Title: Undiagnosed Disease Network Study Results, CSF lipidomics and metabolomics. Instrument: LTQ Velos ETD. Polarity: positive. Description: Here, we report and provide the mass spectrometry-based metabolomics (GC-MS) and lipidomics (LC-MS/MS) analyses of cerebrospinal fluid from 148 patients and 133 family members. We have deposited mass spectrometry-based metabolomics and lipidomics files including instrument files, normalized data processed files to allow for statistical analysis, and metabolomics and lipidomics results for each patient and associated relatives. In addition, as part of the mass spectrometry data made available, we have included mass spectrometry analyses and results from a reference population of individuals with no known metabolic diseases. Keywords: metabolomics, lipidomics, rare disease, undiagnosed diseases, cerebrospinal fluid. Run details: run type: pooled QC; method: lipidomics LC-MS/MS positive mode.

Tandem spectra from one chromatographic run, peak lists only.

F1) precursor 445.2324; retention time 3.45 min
| Ion m/z | rel. int. |
| ---: | ---: |
| 429.220 | 1000 |
| 427.086 | 759 |
| 385.013 | 383 |
| 384.150 | 373 |
| 362.819 | 284 |
| 347.186 | 267 |
| 235.213 | 219 |
| 399.301 | 217 |
| 386.842 | 138 |
| 315.110 | 134 |
| 395.054 | 132 |
| 403.366 | 131 |
| 437.487 | 125 |
| 385.678 | 123 |

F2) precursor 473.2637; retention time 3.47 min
| Ion m/z | rel. int. |
| ---: | ---: |
| 455.051 | 1000 |
| 415.169 | 373 |
| 456.318 | 365 |
| 412.809 | 348 |
| 437.200 | 250 |
| 464.805 | 222 |
| 388.895 | 162 |
| 428.844 | 150 |
| 467.442 | 138 |
| 414.430 | 130 |
| 410.779 | 130 |
| 431.005 | 129 |
| 413.492 | 122 |
| 372.046 | 107 |

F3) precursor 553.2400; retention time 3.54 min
| Ion m/z | rel. int. |
| ---: | ---: |
| 495.190 | 1000 |
| 439.128 | 250 |
| 553.245 | 231 |
| 493.067 | 112 |
| 115.125 | 70 |
| 262.156 | 67 |
| 485.308 | 66 |
| 450.198 | 61 |
| 438.811 | 60 |
| 145.164 | 59 |
| 414.949 | 58 |
| 433.962 | 54 |
| 200.911 | 49 |

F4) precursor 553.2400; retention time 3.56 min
| Ion m/z | rel. int. |
| ---: | ---: |
| 495.075 | 1000 |
| 493.142 | 155 |
| 535.286 | 82 |
| 536.258 | 39 |
| 515.142 | 31 |
| 508.821 | 30 |

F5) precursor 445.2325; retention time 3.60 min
| Ion m/z | rel. int. |
| ---: | ---: |
| 429.099 | 1000 |
| 333.242 | 493 |
| 387.231 | 493 |
| 427.160 | 473 |
| 437.290 | 415 |
| 409.101 | 249 |
| 428.220 | 234 |
| 413.317 | 226 |
| 270.291 | 191 |
| 373.356 | 178 |
| 385.359 | 139 |
| 267.075 | 123 |
| 251.186 | 117 |
| 203.116 | 84 |

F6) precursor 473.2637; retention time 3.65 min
| Ion m/z | rel. int. |
| ---: | ---: |
| 455.183 | 1000 |
| 415.208 | 922 |
| 412.833 | 663 |
| 456.327 | 423 |
| 436.900 | 405 |
| 353.217 | 324 |
| 397.231 | 310 |
| 446.073 | 297 |
| 441.184 | 251 |
| 357.116 | 242 |
| 389.105 | 235 |
| 385.084 | 224 |
| 428.966 | 214 |
| 454.407 | 183 |

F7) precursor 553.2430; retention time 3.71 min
| Ion m/z | rel. int. |
| ---: | ---: |
| 495.191 | 1000 |
| 439.127 | 632 |
| 195.041 | 224 |
| 339.003 | 73 |
| 457.098 | 71 |
| 184.207 | 62 |

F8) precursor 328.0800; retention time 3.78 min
| Ion m/z | rel. int. |
| ---: | ---: |
| 311.279 | 1000 |
| 310.160 | 463 |
| 268.204 | 434 |
| 309.207 | 312 |
| 269.151 | 300 |
| 282.139 | 222 |
| 251.176 | 219 |
| 254.150 | 209 |
| 133.045 | 203 |
| 199.079 | 184 |
| 178.091 | 175 |
| 196.939 | 166 |
| 252.055 | 165 |
| 253.250 | 153 |

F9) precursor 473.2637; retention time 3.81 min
| Ion m/z | rel. int. |
| ---: | ---: |
| 455.264 | 1000 |
| 415.178 | 544 |
| 437.147 | 429 |
| 411.434 | 389 |
| 438.313 | 368 |
| 431.080 | 260 |
| 445.319 | 250 |
| 413.267 | 238 |
| 371.210 | 215 |
| 388.197 | 195 |
| 315.232 | 182 |
| 394.246 | 181 |
| 441.195 | 180 |
| 303.142 | 174 |

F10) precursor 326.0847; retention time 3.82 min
| Ion m/z | rel. int. |
| ---: | ---: |
| 308.159 | 1000 |
| 309.063 | 807 |
| 307.008 | 388 |
| 207.126 | 305 |
| 291.175 | 282 |
| 289.108 | 275 |
| 290.093 | 185 |
| 251.013 | 180 |
| 252.273 | 169 |
| 310.202 | 165 |
| 127.086 | 130 |
| 203.218 | 126 |
| 311.306 | 121 |
| 283.281 | 116 |

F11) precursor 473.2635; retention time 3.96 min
| Ion m/z | rel. int. |
| ---: | ---: |
| 415.154 | 1000 |
| 414.166 | 726 |
| 461.899 | 691 |
| 357.100 | 566 |
| 455.200 | 451 |
| 304.059 | 400 |
| 413.173 | 274 |
| 313.310 | 254 |
| 383.445 | 252 |
| 149.117 | 204 |
| 356.263 | 200 |
| 366.930 | 191 |
| 118.930 | 183 |
| 437.166 | 171 |

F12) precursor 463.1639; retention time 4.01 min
| Ion m/z | rel. int. |
| ---: | ---: |
| 407.102 | 1000 |
| 463.164 | 471 |
| 351.039 | 324 |
| 275.008 | 214 |
| 147.117 | 31 |

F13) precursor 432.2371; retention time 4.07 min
| Ion m/z | rel. int. |
| ---: | ---: |
| 415.228 | 1000 |
| 396.251 | 908 |
| 414.339 | 819 |
| 378.237 | 105 |
| 397.352 | 45 |
| 373.257 | 44 |
| 387.233 | 40 |

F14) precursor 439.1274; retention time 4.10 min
| Ion m/z | rel. int. |
| ---: | ---: |
| 313.120 | 1000 |
| 195.042 | 813 |
| 439.128 | 693 |
| 283.109 | 107 |
| 165.031 | 95 |
| 227.047 | 78 |
| 127.015 | 76 |
| 179.047 | 76 |
| 383.065 | 67 |
| 189.031 | 55 |
| 209.057 | 50 |
| 245.094 | 45 |
| 175.015 | 32 |

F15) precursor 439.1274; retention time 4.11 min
| Ion m/z | rel. int. |
| ---: | ---: |
| 313.147 | 1000 |
| 195.035 | 576 |
| 383.056 | 281 |
| 283.088 | 71 |
| 179.026 | 35 |

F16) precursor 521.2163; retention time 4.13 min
| Ion m/z | rel. int. |
| ---: | ---: |
| 504.355 | 1000 |
| 503.383 | 705 |
| 502.567 | 316 |
| 463.007 | 313 |
| 461.175 | 283 |
| 485.197 | 277 |
| 237.294 | 201 |
| 416.203 | 131 |
| 401.282 | 131 |
| 484.479 | 127 |
| 461.924 | 123 |
| 211.135 | 119 |
| 512.523 | 108 |
| 465.301 | 96 |

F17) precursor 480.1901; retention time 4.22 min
| Ion m/z | rel. int. |
| ---: | ---: |
| 463.164 | 1000 |
| 179.047 | 954 |
| 180.042 | 765 |
| 407.102 | 598 |
| 480.192 | 378 |
| 424.130 | 324 |
| 423.133 | 181 |
| 351.040 | 82 |
| 150.031 | 60 |
| 275.007 | 58 |
| 369.182 | 57 |
| 245.094 | 45 |
| 149.036 | 43 |

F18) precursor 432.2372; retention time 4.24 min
| Ion m/z | rel. int. |
| ---: | ---: |
| 396.269 | 1000 |
| 414.237 | 789 |
| 415.252 | 418 |
| 378.334 | 79 |
| 270.211 | 33 |

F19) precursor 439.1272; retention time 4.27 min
| Ion m/z | rel. int. |
| ---: | ---: |
| 313.100 | 1000 |
| 195.005 | 803 |
| 383.038 | 399 |
| 439.128 | 295 |
| 283.056 | 85 |
| 165.089 | 39 |
| 313.719 | 33 |

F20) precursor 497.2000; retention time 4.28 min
| Ion m/z | rel. int. |
| ---: | ---: |
| 441.133 | 1000 |
| 440.131 | 935 |
| 497.196 | 827 |
| 195.042 | 760 |
| 370.185 | 575 |
| 371.188 | 509 |
| 196.045 | 375 |
| 314.123 | 321 |
| 181.026 | 271 |
| 197.046 | 240 |
| 315.125 | 222 |
| 369.182 | 205 |
| 313.120 | 180 |
| 439.128 | 167 |

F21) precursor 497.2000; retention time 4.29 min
| Ion m/z | rel. int. |
| ---: | ---: |
| 440.180 | 1000 |
| 441.064 | 654 |
| 439.354 | 268 |
| 370.167 | 99 |
| 371.156 | 49 |
| 195.025 | 35 |

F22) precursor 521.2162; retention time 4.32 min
| Ion m/z | rel. int. |
| ---: | ---: |
| 504.288 | 1000 |
| 503.291 | 680 |
| 461.149 | 484 |
| 465.331 | 410 |
| 502.575 | 310 |
| 237.143 | 304 |
| 333.295 | 229 |
| 485.145 | 220 |
| 211.079 | 212 |
| 490.957 | 212 |
| 512.698 | 198 |
| 480.144 | 161 |
| 303.206 | 159 |
| 433.222 | 157 |

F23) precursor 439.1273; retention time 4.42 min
| Ion m/z | rel. int. |
| ---: | ---: |
| 313.102 | 1000 |
| 195.020 | 505 |
| 383.015 | 282 |
| 283.057 | 74 |

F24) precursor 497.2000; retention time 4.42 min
| Ion m/z | rel. int. |
| ---: | ---: |
| 441.133 | 1000 |
| 440.131 | 945 |
| 497.196 | 826 |
| 195.042 | 775 |
| 370.186 | 657 |
| 371.188 | 502 |
| 314.123 | 356 |
| 196.045 | 347 |
| 181.026 | 275 |
| 197.046 | 244 |
| 313.120 | 215 |
| 315.125 | 211 |
| 369.182 | 208 |
| 439.128 | 189 |

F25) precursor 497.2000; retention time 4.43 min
| Ion m/z | rel. int. |
| ---: | ---: |
| 440.219 | 1000 |
| 441.099 | 773 |
| 439.297 | 230 |
| 370.225 | 106 |
| 371.220 | 62 |
| 195.048 | 37 |

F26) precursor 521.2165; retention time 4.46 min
| Ion m/z | rel. int. |
| ---: | ---: |
| 504.394 | 1000 |
| 503.614 | 997 |
| 369.107 | 965 |
| 502.844 | 876 |
| 313.172 | 604 |
| 461.262 | 485 |
| 216.241 | 460 |
| 446.512 | 443 |
| 421.423 | 440 |
| 363.115 | 425 |
| 512.687 | 324 |
| 281.109 | 298 |
| 444.704 | 298 |
| 211.028 | 253 |

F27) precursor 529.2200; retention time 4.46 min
| Ion m/z | rel. int. |
| ---: | ---: |
| 403.214 | 1000 |
| 127.015 | 848 |
| 227.068 | 712 |
| 228.071 | 463 |
| 229.072 | 431 |
| 245.094 | 359 |
| 246.097 | 303 |
| 401.209 | 231 |
| 402.212 | 220 |
| 247.099 | 206 |
| 189.031 | 203 |
| 129.020 | 186 |
| 197.057 | 167 |
| 241.062 | 152 |

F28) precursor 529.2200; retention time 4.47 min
| Ion m/z | rel. int. |
| ---: | ---: |
| 403.219 | 1000 |
| 402.268 | 654 |
| 227.068 | 443 |
| 401.264 | 291 |
| 228.054 | 241 |
| 229.049 | 206 |
| 127.008 | 73 |
| 473.216 | 67 |
| 472.167 | 35 |
| 197.032 | 34 |
| 373.200 | 30 |

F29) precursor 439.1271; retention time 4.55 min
| Ion m/z | rel. int. |
| ---: | ---: |
| 195.003 | 1000 |
| 313.090 | 883 |
| 383.028 | 458 |
| 283.130 | 51 |
| 164.983 | 45 |

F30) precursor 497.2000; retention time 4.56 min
| Ion m/z | rel. int. |
| ---: | ---: |
| 441.133 | 1000 |
| 440.131 | 839 |
| 497.196 | 760 |
| 195.042 | 716 |
| 370.186 | 533 |
| 371.188 | 480 |
| 196.045 | 369 |
| 314.123 | 307 |
| 197.046 | 243 |
| 181.026 | 235 |
| 315.125 | 207 |
| 369.182 | 189 |
| 439.127 | 180 |
| 313.120 | 175 |

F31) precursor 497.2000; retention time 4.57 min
| Ion m/z | rel. int. |
| ---: | ---: |
| 440.234 | 1000 |
| 441.135 | 830 |
| 439.216 | 192 |
| 370.250 | 94 |
| 371.213 | 69 |
| 195.036 | 36 |

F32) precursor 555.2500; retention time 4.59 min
| Ion m/z | rel. int. |
| ---: | ---: |
| 496.159 | 1000 |
| 497.198 | 804 |
| 495.237 | 329 |
| 429.309 | 35 |
| 537.074 | 33 |
| 527.313 | 31 |

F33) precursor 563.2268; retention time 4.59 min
| Ion m/z | rel. int. |
| ---: | ---: |
| 495.190 | 1000 |
| 439.128 | 715 |
| 195.041 | 288 |
| 369.182 | 197 |
| 313.120 | 78 |

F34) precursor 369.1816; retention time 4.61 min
| Ion m/z | rel. int. |
| ---: | ---: |
| 313.025 | 1000 |
| 180.971 | 370 |
| 351.303 | 34 |

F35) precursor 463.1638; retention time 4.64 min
| Ion m/z | rel. int. |
| ---: | ---: |
| 407.029 | 1000 |
| 274.922 | 193 |
| 351.002 | 113 |
| 406.350 | 59 |
| 253.061 | 45 |

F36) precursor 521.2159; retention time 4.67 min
| Ion m/z | rel. int. |
| ---: | ---: |
| 503.464 | 1000 |
| 504.399 | 984 |
| 485.255 | 797 |
| 502.661 | 760 |
| 303.319 | 625 |
| 453.142 | 595 |
| 461.138 | 500 |
| 463.338 | 494 |
| 427.359 | 493 |
| 335.196 | 454 |
| 464.303 | 395 |
| 347.401 | 379 |
| 394.969 | 372 |
| 379.250 | 330 |

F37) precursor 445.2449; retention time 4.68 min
| Ion m/z | rel. int. |
| ---: | ---: |
| 428.987 | 1000 |
| 445.242 | 453 |
| 427.296 | 299 |
| 385.070 | 250 |
| 436.776 | 180 |
| 319.271 | 162 |
| 371.308 | 83 |
| 409.153 | 79 |
| 382.247 | 78 |
| 402.997 | 75 |
| 266.183 | 75 |
| 325.005 | 71 |
| 389.227 | 68 |
| 333.014 | 68 |

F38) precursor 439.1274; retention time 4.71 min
| Ion m/z | rel. int. |
| ---: | ---: |
| 194.990 | 1000 |
| 383.004 | 309 |
| 313.171 | 155 |
| 165.009 | 47 |

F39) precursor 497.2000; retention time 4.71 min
| Ion m/z | rel. int. |
| ---: | ---: |
| 195.042 | 1000 |
| 441.133 | 746 |
| 196.045 | 466 |
| 440.131 | 403 |
| 497.196 | 402 |
| 197.046 | 371 |
| 165.031 | 115 |
| 371.188 | 83 |
| 370.185 | 80 |
| 439.128 | 67 |
| 245.094 | 61 |
| 246.097 | 54 |
| 314.123 | 43 |
| 247.099 | 42 |

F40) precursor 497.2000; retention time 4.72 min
| Ion m/z | rel. int. |
| ---: | ---: |
| 441.076 | 1000 |
| 440.182 | 581 |
| 439.134 | 102 |
| 194.964 | 57 |

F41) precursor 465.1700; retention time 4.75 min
| Ion m/z | rel. int. |
| ---: | ---: |
| 465.170 | 1000 |
| 275.008 | 733 |
| 276.012 | 351 |
| 148.120 | 134 |
| 408.106 | 134 |
| 147.117 | 134 |
| 277.013 | 80 |
| 352.043 | 77 |
| 246.097 | 63 |
| 245.094 | 56 |
| 189.031 | 55 |
| 163.016 | 44 |
| 351.040 | 44 |
| 407.102 | 33 |

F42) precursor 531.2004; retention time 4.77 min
| Ion m/z | rel. int. |
| ---: | ---: |
| 471.191 | 1000 |
| 473.054 | 546 |
| 513.265 | 539 |
| 472.205 | 366 |
| 499.298 | 285 |
| 514.269 | 273 |
| 463.102 | 214 |
| 495.234 | 200 |
| 488.843 | 185 |
| 486.843 | 170 |
| 521.774 | 164 |
| 183.217 | 152 |
| 500.952 | 143 |
| 329.153 | 117 |

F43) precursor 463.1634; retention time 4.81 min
| Ion m/z | rel. int. |
| ---: | ---: |
| 407.096 | 1000 |
| 275.030 | 764 |
| 351.019 | 307 |
| 253.030 | 86 |
| 245.155 | 74 |
| 189.059 | 69 |
| 408.086 | 59 |
| 147.141 | 38 |
| 162.997 | 31 |

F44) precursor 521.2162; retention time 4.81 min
| Ion m/z | rel. int. |
| ---: | ---: |
| 503.339 | 1000 |
| 461.232 | 550 |
| 303.159 | 393 |
| 423.260 | 313 |
| 463.419 | 295 |
| 282.232 | 287 |
| 502.715 | 261 |
| 210.977 | 244 |
| 465.980 | 192 |
| 460.207 | 147 |
| 357.209 | 145 |
| 464.355 | 142 |
| 490.576 | 130 |
| 434.402 | 95 |

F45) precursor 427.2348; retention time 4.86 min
| Ion m/z | rel. int. |
| ---: | ---: |
| 315.146 | 1000 |
| 185.131 | 717 |
| 269.097 | 716 |
| 409.288 | 699 |
| 410.346 | 642 |
| 369.245 | 348 |
| 297.247 | 269 |
| 367.117 | 193 |
| 203.229 | 155 |
| 341.151 | 143 |
| 383.253 | 140 |
| 408.429 | 123 |
| 345.319 | 95 |
| 287.219 | 95 |

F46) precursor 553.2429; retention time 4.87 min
| Ion m/z | rel. int. |
| ---: | ---: |
| 427.187 | 1000 |
| 239.031 | 620 |
| 371.124 | 486 |
| 253.047 | 342 |
| 495.185 | 276 |
| 497.132 | 205 |
| 369.219 | 187 |
| 211.073 | 183 |
| 439.130 | 146 |
| 493.065 | 143 |
| 495.239 | 79 |
| 195.042 | 58 |
| 285.060 | 53 |
| 102.073 | 43 |

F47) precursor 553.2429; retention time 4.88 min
| Ion m/z | rel. int. |
| ---: | ---: |
| 495.132 | 1000 |
| 427.153 | 219 |
| 497.177 | 101 |
| 493.063 | 83 |
| 534.931 | 40 |

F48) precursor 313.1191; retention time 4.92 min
| Ion m/z | rel. int. |
| ---: | ---: |
| 256.999 | 1000 |
| 83.037 | 481 |
| 174.986 | 254 |
| 295.175 | 131 |
| 227.107 | 55 |
| 253.211 | 49 |
| 283.168 | 48 |
| 239.074 | 41 |
| 231.053 | 32 |

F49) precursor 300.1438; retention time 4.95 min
| Ion m/z | rel. int. |
| ---: | ---: |
| 282.329 | 1000 |
| 90.075 | 953 |
| 283.333 | 784 |
| 264.219 | 212 |
| 244.145 | 168 |
| 241.067 | 166 |
| 254.224 | 147 |
| 258.096 | 139 |
| 272.196 | 122 |
| 281.292 | 119 |
| 268.226 | 114 |
| 199.155 | 105 |
| 222.108 | 85 |
| 242.079 | 82 |

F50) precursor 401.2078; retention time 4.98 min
| Ion m/z | rel. int. |
| ---: | ---: |
| 245.037 | 1000 |
| 188.996 | 303 |
| 345.136 | 58 |
| 241.030 | 55 |
| 301.105 | 46 |

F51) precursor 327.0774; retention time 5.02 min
| Ion m/z | rel. int. |
| ---: | ---: |
| 253.239 | 1000 |
| 309.182 | 473 |
| 133.098 | 242 |
| 116.033 | 240 |
| 251.031 | 237 |
| 267.156 | 212 |
| 308.178 | 188 |
| 281.305 | 159 |
| 271.231 | 134 |
| 217.180 | 122 |
| 285.222 | 122 |
| 290.928 | 116 |
| 235.111 | 108 |
| 177.112 | 107 |

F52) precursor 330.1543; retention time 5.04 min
| Ion m/z | rel. int. |
| ---: | ---: |
| 120.005 | 1000 |
| 312.271 | 859 |
| 270.160 | 287 |
| 209.106 | 222 |
| 311.309 | 219 |
| 210.101 | 213 |
| 186.044 | 164 |
| 102.089 | 128 |
| 238.178 | 91 |
| 268.281 | 89 |
| 313.290 | 89 |
| 272.127 | 72 |
| 145.168 | 69 |
| 237.222 | 68 |

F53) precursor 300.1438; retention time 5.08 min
| Ion m/z | rel. int. |
| ---: | ---: |
| 282.164 | 1000 |
| 244.096 | 738 |
| 90.052 | 569 |
| 283.284 | 535 |
| 258.179 | 252 |
| 241.231 | 199 |
| 254.298 | 163 |
| 199.116 | 134 |
| 256.126 | 116 |
| 242.116 | 116 |
| 281.135 | 107 |
| 264.257 | 99 |
| 243.227 | 99 |
| 240.167 | 64 |

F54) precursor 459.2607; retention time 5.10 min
| Ion m/z | rel. int. |
| ---: | ---: |
| 441.090 | 1000 |
| 415.124 | 966 |
| 301.194 | 549 |
| 442.231 | 547 |
| 401.120 | 371 |
| 403.179 | 338 |
| 398.988 | 306 |
| 423.135 | 272 |
| 374.160 | 239 |
| 387.268 | 237 |
| 417.846 | 178 |
| 416.279 | 166 |
| 399.969 | 156 |
| 374.935 | 145 |

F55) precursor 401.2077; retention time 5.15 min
| Ion m/z | rel. int. |
| ---: | ---: |
| 245.087 | 1000 |
| 345.235 | 386 |
| 401.208 | 368 |
| 189.018 | 301 |
| 383.279 | 153 |
| 301.262 | 120 |
| 342.296 | 84 |
| 373.411 | 75 |
| 343.205 | 73 |
| 344.212 | 70 |
| 341.092 | 54 |
| 300.247 | 43 |
| 241.113 | 41 |
| 326.313 | 40 |

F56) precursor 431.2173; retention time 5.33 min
| Ion m/z | rel. int. |
| ---: | ---: |
| 375.119 | 1000 |
| 245.048 | 905 |
| 301.074 | 622 |
| 313.082 | 130 |
| 189.000 | 37 |

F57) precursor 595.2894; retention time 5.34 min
| Ion m/z | rel. int. |
| ---: | ---: |
| 481.175 | 1000 |
| 425.112 | 612 |
| 409.107 | 238 |
| 213.054 | 157 |
| 121.028 | 129 |
| 539.225 | 124 |
| 245.094 | 66 |
| 501.131 | 66 |
| 235.110 | 61 |
| 133.085 | 52 |
| 357.151 | 50 |
| 184.071 | 48 |
| 268.180 | 47 |
| 250.140 | 46 |

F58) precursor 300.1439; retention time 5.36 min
| Ion m/z | rel. int. |
| ---: | ---: |
| 282.185 | 1000 |
| 283.135 | 497 |
| 90.125 | 348 |
| 241.002 | 264 |
| 188.897 | 137 |
| 258.243 | 130 |
| 272.074 | 100 |
| 240.130 | 91 |
| 199.186 | 79 |
| 263.793 | 76 |
| 256.982 | 74 |
| 187.151 | 64 |
| 237.224 | 61 |
| 271.102 | 57 |

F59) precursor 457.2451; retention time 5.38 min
| Ion m/z | rel. int. |
| ---: | ---: |
| 397.055 | 1000 |
| 439.147 | 805 |
| 161.174 | 734 |
| 399.150 | 665 |
| 440.269 | 475 |
| 413.403 | 452 |
| 357.055 | 315 |
| 373.078 | 286 |
| 372.309 | 221 |
| 421.039 | 221 |
| 412.688 | 215 |
| 133.157 | 201 |
| 401.233 | 190 |
| 425.279 | 188 |

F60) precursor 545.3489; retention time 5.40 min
| Ion m/z | rel. int. |
| ---: | ---: |
| 485.195 | 1000 |
| 478.316 | 586 |
| 419.200 | 552 |
| 487.072 | 510 |
| 527.278 | 502 |
| 244.993 | 489 |
| 391.166 | 261 |
| 481.357 | 229 |
| 425.233 | 227 |
| 489.058 | 185 |
| 509.093 | 166 |
| 503.333 | 164 |
| 434.287 | 160 |
| 299.191 | 157 |

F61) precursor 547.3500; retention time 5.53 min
| Ion m/z | rel. int. |
| ---: | ---: |
| 530.435 | 1000 |
| 529.368 | 663 |
| 487.183 | 382 |
| 538.433 | 262 |
| 488.189 | 169 |
| 503.115 | 93 |
| 237.220 | 83 |
| 489.052 | 64 |
| 510.948 | 61 |
| 515.406 | 46 |
| 461.702 | 44 |
| 458.284 | 42 |
| 504.547 | 41 |
| 507.085 | 40 |

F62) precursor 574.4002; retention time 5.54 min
| Ion m/z | rel. int. |
| ---: | ---: |
| 516.231 | 1000 |
| 103.039 | 203 |
| 549.554 | 190 |
| 133.085 | 176 |
| 375.172 | 174 |
| 491.344 | 160 |
| 324.090 | 159 |

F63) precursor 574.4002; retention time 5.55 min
| Ion m/z | rel. int. |
| ---: | ---: |
| 557.198 | 1000 |
| 565.315 | 531 |
| 516.237 | 492 |
| 556.445 | 482 |
| 514.176 | 435 |
| 515.093 | 321 |
| 555.640 | 286 |
| 538.544 | 241 |
| 488.678 | 213 |
| 566.235 | 161 |
| 517.262 | 156 |
| 501.963 | 151 |
| 487.546 | 126 |
| 417.180 | 126 |

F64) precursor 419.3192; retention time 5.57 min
| Ion m/z | rel. int. |
| ---: | ---: |
| 192.095 | 1000 |
| 191.089 | 875 |
| 209.122 | 663 |
| 163.117 | 484 |
| 162.111 | 222 |
| 373.315 | 79 |
| 190.083 | 58 |
| 372.309 | 41 |
| 133.084 | 40 |
| 134.090 | 37 |
| 208.116 | 32 |

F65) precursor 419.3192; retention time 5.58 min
| Ion m/z | rel. int. |
| ---: | ---: |
| 209.114 | 1000 |
| 401.312 | 256 |
| 400.324 | 165 |
| 191.094 | 147 |
| 192.108 | 130 |
| 208.125 | 108 |
| 373.326 | 103 |
| 372.368 | 70 |
| 163.130 | 58 |

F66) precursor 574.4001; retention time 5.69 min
| Ion m/z | rel. int. |
| ---: | ---: |
| 133.086 | 1000 |
| 516.238 | 630 |
| 371.164 | 309 |
| 543.164 | 276 |
| 124.081 | 246 |
| 275.026 | 225 |
| 457.796 | 224 |
| 515.604 | 223 |
| 458.296 | 216 |
| 293.885 | 202 |
| 429.757 | 201 |
| 530.187 | 193 |
| 361.728 | 174 |
| 361.744 | 169 |

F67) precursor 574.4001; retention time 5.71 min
| Ion m/z | rel. int. |
| ---: | ---: |
| 556.326 | 1000 |
| 557.332 | 679 |
| 524.842 | 390 |
| 520.546 | 234 |
| 516.317 | 141 |
| 515.038 | 135 |
| 488.240 | 105 |
| 559.285 | 100 |
| 514.003 | 89 |
| 539.384 | 82 |
| 295.812 | 80 |
| 351.985 | 79 |
| 395.853 | 70 |
| 455.421 | 61 |

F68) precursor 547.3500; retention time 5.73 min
| Ion m/z | rel. int. |
| ---: | ---: |
| 538.166 | 1000 |
| 530.318 | 711 |
| 529.229 | 635 |
| 487.156 | 268 |
| 538.816 | 252 |
| 475.014 | 160 |
| 488.229 | 87 |
| 489.161 | 61 |
| 511.248 | 59 |
| 404.082 | 33 |
| 311.313 | 33 |
| 291.069 | 32 |
| 494.587 | 32 |

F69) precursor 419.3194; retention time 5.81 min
| Ion m/z | rel. int. |
| ---: | ---: |
| 192.096 | 1000 |
| 191.089 | 928 |
| 209.122 | 646 |
| 163.117 | 471 |
| 162.110 | 232 |
| 373.315 | 75 |
| 190.083 | 70 |
| 133.084 | 47 |
| 372.309 | 45 |
| 208.116 | 39 |
| 134.090 | 35 |

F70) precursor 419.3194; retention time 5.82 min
| Ion m/z | rel. int. |
| ---: | ---: |
| 209.139 | 1000 |
| 401.324 | 252 |
| 400.357 | 176 |
| 191.110 | 151 |
| 192.098 | 133 |
| 208.215 | 119 |
| 373.316 | 109 |
| 372.314 | 74 |
| 163.127 | 56 |
| 162.115 | 30 |

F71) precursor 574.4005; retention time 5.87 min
| Ion m/z | rel. int. |
| ---: | ---: |
| 556.357 | 1000 |
| 557.508 | 569 |
| 488.426 | 97 |
| 513.905 | 50 |
| 529.437 | 46 |
| 266.033 | 38 |
| 432.213 | 33 |
| 420.331 | 32 |
| 273.224 | 31 |
| 416.369 | 30 |

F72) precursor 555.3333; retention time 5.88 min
| Ion m/z | rel. int. |
| ---: | ---: |
| 537.180 | 1000 |
| 487.261 | 425 |
| 495.164 | 365 |
| 549.327 | 342 |
| 538.286 | 333 |
| 497.202 | 305 |
| 513.138 | 300 |
| 546.828 | 276 |
| 467.125 | 221 |
| 176.973 | 196 |
| 221.146 | 192 |
| 465.543 | 183 |
| 457.337 | 181 |
| 482.553 | 177 |

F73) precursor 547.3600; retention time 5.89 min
| Ion m/z | rel. int. |
| ---: | ---: |
| 538.252 | 1000 |
| 530.344 | 516 |
| 529.433 | 377 |
| 487.365 | 238 |
| 538.934 | 162 |
| 488.290 | 90 |
| 475.203 | 88 |
| 528.524 | 50 |
| 511.220 | 43 |
| 486.501 | 34 |
| 237.284 | 32 |

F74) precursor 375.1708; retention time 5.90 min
| Ion m/z | rel. int. |
| ---: | ---: |
| 319.109 | 1000 |
| 375.172 | 610 |
| 263.047 | 465 |

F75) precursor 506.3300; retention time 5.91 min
| Ion m/z | rel. int. |
| ---: | ---: |
| 433.240 | 1000 |
| 377.178 | 890 |
| 376.174 | 594 |
| 489.304 | 569 |
| 432.237 | 287 |
| 375.171 | 106 |
| 263.034 | 44 |
| 321.118 | 41 |
| 319.100 | 30 |

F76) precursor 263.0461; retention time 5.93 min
| Ion m/z | rel. int. |
| ---: | ---: |
| 245.183 | 1000 |
| 163.110 | 104 |
| 135.100 | 100 |
| 109.137 | 83 |
| 137.183 | 79 |
| 189.097 | 65 |
| 177.163 | 48 |
| 147.111 | 48 |
| 149.190 | 47 |
| 95.127 | 46 |
| 121.141 | 40 |
| 207.206 | 40 |
| 179.147 | 37 |
| 217.221 | 37 |

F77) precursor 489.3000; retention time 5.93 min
| Ion m/z | rel. int. |
| ---: | ---: |
| 377.178 | 1000 |
| 376.175 | 638 |
| 433.240 | 202 |
| 320.111 | 151 |
| 321.114 | 122 |
| 375.171 | 101 |

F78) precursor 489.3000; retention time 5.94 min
| Ion m/z | rel. int. |
| ---: | ---: |
| 433.241 | 1000 |
| 432.342 | 514 |
| 377.194 | 126 |
| 376.229 | 95 |
| 431.338 | 61 |

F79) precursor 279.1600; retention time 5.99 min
| Ion m/z | rel. int. |
| ---: | ---: |
| 149.023 | 1000 |
| 261.221 | 90 |
| 109.101 | 39 |
| 153.128 | 35 |
| 123.116 | 32 |

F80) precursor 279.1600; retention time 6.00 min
| Ion m/z | rel. int. |
| ---: | ---: |
| 205.024 | 1000 |
| 148.996 | 273 |
| 261.218 | 154 |
| 243.303 | 53 |

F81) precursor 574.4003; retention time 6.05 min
| Ion m/z | rel. int. |
| ---: | ---: |
| 480.980 | 1000 |
| 514.133 | 181 |
| 481.860 | 179 |
| 557.419 | 141 |
| 556.400 | 137 |
| 515.152 | 86 |
| 538.039 | 80 |
| 565.665 | 75 |
| 486.661 | 72 |
| 516.367 | 71 |
| 488.453 | 65 |
| 507.474 | 63 |
| 539.241 | 63 |
| 555.681 | 61 |

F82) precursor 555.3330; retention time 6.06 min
| Ion m/z | rel. int. |
| ---: | ---: |
| 488.414 | 1000 |
| 495.094 | 443 |
| 482.473 | 309 |
| 537.234 | 293 |
| 497.120 | 271 |
| 487.259 | 266 |
| 538.411 | 203 |
| 333.341 | 147 |
| 499.176 | 145 |
| 436.891 | 141 |
| 385.334 | 113 |
| 496.171 | 108 |
| 547.036 | 95 |
| 483.327 | 86 |

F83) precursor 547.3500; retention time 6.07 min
| Ion m/z | rel. int. |
| ---: | ---: |
| 529.301 | 1000 |
| 530.348 | 726 |
| 487.274 | 297 |
| 488.255 | 153 |
| 538.359 | 145 |
| 237.234 | 74 |
| 335.361 | 54 |
| 219.204 | 53 |
| 491.320 | 40 |
| 489.153 | 38 |
| 133.110 | 37 |
| 473.355 | 36 |
| 184.040 | 31 |
| 539.141 | 31 |

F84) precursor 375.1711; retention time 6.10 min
| Ion m/z | rel. int. |
| ---: | ---: |
| 319.109 | 1000 |
| 375.172 | 639 |
| 263.047 | 509 |
| 320.114 | 42 |

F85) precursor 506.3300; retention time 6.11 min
| Ion m/z | rel. int. |
| ---: | ---: |
| 377.178 | 1000 |
| 433.240 | 755 |
| 376.175 | 601 |
| 432.239 | 239 |
| 489.302 | 196 |
| 375.156 | 102 |
| 320.111 | 75 |
| 319.104 | 54 |
| 321.114 | 47 |
| 138.182 | 40 |
| 493.218 | 38 |
| 421.437 | 36 |
| 107.098 | 35 |
| 163.918 | 32 |

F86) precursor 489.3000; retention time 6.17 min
| Ion m/z | rel. int. |
| ---: | ---: |
| 377.178 | 1000 |
| 376.175 | 570 |
| 433.241 | 180 |
| 321.115 | 125 |
| 320.112 | 122 |
| 375.174 | 81 |
| 432.236 | 56 |
| 319.111 | 51 |

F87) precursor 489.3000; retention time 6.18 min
| Ion m/z | rel. int. |
| ---: | ---: |
| 433.205 | 1000 |
| 432.287 | 405 |
| 377.132 | 113 |
| 376.144 | 73 |
| 431.439 | 70 |
| 433.883 | 40 |

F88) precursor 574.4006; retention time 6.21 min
| Ion m/z | rel. int. |
| ---: | ---: |
| 574.406 | 1000 |
| 566.101 | 277 |
| 488.509 | 201 |
| 556.463 | 171 |
| 565.220 | 163 |
| 481.313 | 122 |
| 516.171 | 102 |
| 529.428 | 90 |
| 517.139 | 84 |
| 557.334 | 79 |
| 468.176 | 70 |
| 514.344 | 60 |
| 336.311 | 52 |
| 296.234 | 51 |

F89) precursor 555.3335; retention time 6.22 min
| Ion m/z | rel. int. |
| ---: | ---: |
| 488.234 | 1000 |
| 489.024 | 173 |
| 482.889 | 99 |
| 538.463 | 75 |
| 546.784 | 64 |
| 537.527 | 48 |

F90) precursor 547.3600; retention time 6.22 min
| Ion m/z | rel. int. |
| ---: | ---: |
| 530.299 | 1000 |
| 529.296 | 421 |
| 487.141 | 302 |
| 488.368 | 198 |
| 538.440 | 126 |
| 528.352 | 84 |
| 489.362 | 53 |
| 486.217 | 43 |
| 504.425 | 40 |
| 432.158 | 33 |
| 335.233 | 32 |

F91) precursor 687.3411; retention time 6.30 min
| Ion m/z | rel. int. |
| ---: | ---: |
| 331.130 | 1000 |
| 401.209 | 594 |
| 245.094 | 343 |
| 387.193 | 229 |
| 227.047 | 202 |
| 241.062 | 114 |
| 231.078 | 110 |
| 189.031 | 108 |
| 175.015 | 100 |
| 275.068 | 56 |
| 301.156 | 35 |
| 687.343 | 34 |
